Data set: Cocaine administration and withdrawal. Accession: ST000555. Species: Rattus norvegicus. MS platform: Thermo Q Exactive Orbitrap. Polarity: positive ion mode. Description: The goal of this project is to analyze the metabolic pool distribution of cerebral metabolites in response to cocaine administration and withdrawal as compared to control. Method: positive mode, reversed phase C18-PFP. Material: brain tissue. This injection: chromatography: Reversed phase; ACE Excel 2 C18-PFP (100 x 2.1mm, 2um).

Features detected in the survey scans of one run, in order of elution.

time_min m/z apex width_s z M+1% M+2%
0.73 109.1 4.3e4 4 - - -
0.74 325.0 1.1e5 3 - - -
0.74 684.2 6.7e4 3 - - -
0.74 374.2 6.3e4 4 - - -
0.74 703.1 5.7e4 4 - - -
0.74 715.0 4.7e4 3 - - -
0.74 89.5 4.1e4 2 - - -
0.75 503.9 1.1e5 4 - - -
0.75 219.1 9.2e4 4 - - -
0.75 799.4 4.4e4 2 1 32 -
0.75 207.0 9.7e4 2 - - -
0.75 503.7 8.6e4 3 - - -
0.75 239.1 5.1e4 5 - - -
0.75 572.6 3.4e4 3 - - -
0.75 580.9 3.3e4 2 1 17 -
0.76 177.0 1.5e5 2 - - -
0.76 472.1 7.1e4 2 - - -
0.76 620.1 4.6e4 2 1 31 -
0.76 382.7 3.8e4 2 - - -
0.76 229.3 3.5e4 3 - - -
0.76 846.7 3.5e4 3 1 44 -
0.77 126.0 8.8e4 5 - - -
0.77 218.2 4.9e4 2 - - -
0.78 190.2 1.1e5 2 - - -
0.78 161.2 6.9e4 2 - - -
0.78 220.2 3.6e4 3 - - -
0.79 235.2 1.3e5 2 1 22 -
0.79 238.0 1.2e5 5 - - -
0.79 266.2 9.1e4 2 - - -
0.79 202.1 3.9e4 4 - - -
0.79 330.0 3.4e4 3 1 30 -
0.79 311.1 8.4e4 2 1 31 -
0.79 154.1 6.7e4 6 - - -
0.79 369.8 4.8e4 2 - - -
0.79 491.7 4.1e4 3 - - -
0.80 525.1 7.3e4 3 - - -
0.80 400.1 3.8e4 3 - - -
0.81 562.0 6.4e4 2 1 20 -
0.81 352.9 6.2e4 3 1 26 17
0.81 344.1 3.2e4 3 - - -
